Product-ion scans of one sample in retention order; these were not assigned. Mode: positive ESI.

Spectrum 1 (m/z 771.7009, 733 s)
- over 50%: 771.6949
- 10 to 50%: 630.5496
- up to 10%: 341.2950; 342.3073; 403.3560; 629.5467

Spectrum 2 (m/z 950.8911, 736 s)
- over 50%: 649.5906; 651.6055; 950.8872
- 10 to 50%: 623.5735
- up to 10%: 201.1632; 257.2266; 367.3348; 369.3499; 501.4665; 541.4995; 565.5103; 595.5394; 603.5385; 605.5474; 621.5557; 627.5327; 650.5967; 651.5309; 677.6237; 933.7895; 933.8730

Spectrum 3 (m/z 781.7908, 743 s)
- over 50%: 369.3515; 370.3552
- up to 10%: 135.1166; 147.1161; 149.1328; 161.1317; 175.1475; 189.1632; 203.1780; 215.1774; 233.2263; 243.2105; 257.2256; 259.2434; 287.2725; 764.7346

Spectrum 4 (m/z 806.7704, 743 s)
- over 50%: 369.3486; 806.7711
- up to 10%: 135.1162; 147.1163; 161.1352; 184.0732; 189.1624; 243.2157; 257.2270; 287.2706; 313.2870; 367.3384; 383.3715; 403.3911; 535.4741; 601.5104; 623.5014; 747.4879; 747.5211; 789.5036; 789.7514

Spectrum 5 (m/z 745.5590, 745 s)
- over 50%: 604.5368; 745.5532
- up to 10%: 184.0774; 265.2442; 369.3416; 370.3463; 370.3660; 463.2198; 467.2017; 603.5119; 603.5336; 603.5573; 604.6154; 630.5500; 630.5815; 685.4212; 728.5654

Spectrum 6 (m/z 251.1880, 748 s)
- over 50%: 149.0230
- 10 to 50%: 149.0639; 177.0556
- up to 10%: 59.0500; 59.0603; 102.1255; 105.0717; 121.0295; 121.1020; 126.0765; 149.0864; 149.9543; 165.9201; 168.1108; 168.1556; 205.0821; 209.1471; 209.9418; 209.9813; 216.1384; 233.1067; 234.1374

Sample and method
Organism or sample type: Homo sapiens
Sample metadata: genotype: PNPLA3 knockdown (shRNA); strain: HuH-7_Lok; treatment: BSA-oleate; medium: delipidated serum DMEM; dose: 200 µM oleate for 24 h; material: HuH-7_Lok liver cell line cells
Project: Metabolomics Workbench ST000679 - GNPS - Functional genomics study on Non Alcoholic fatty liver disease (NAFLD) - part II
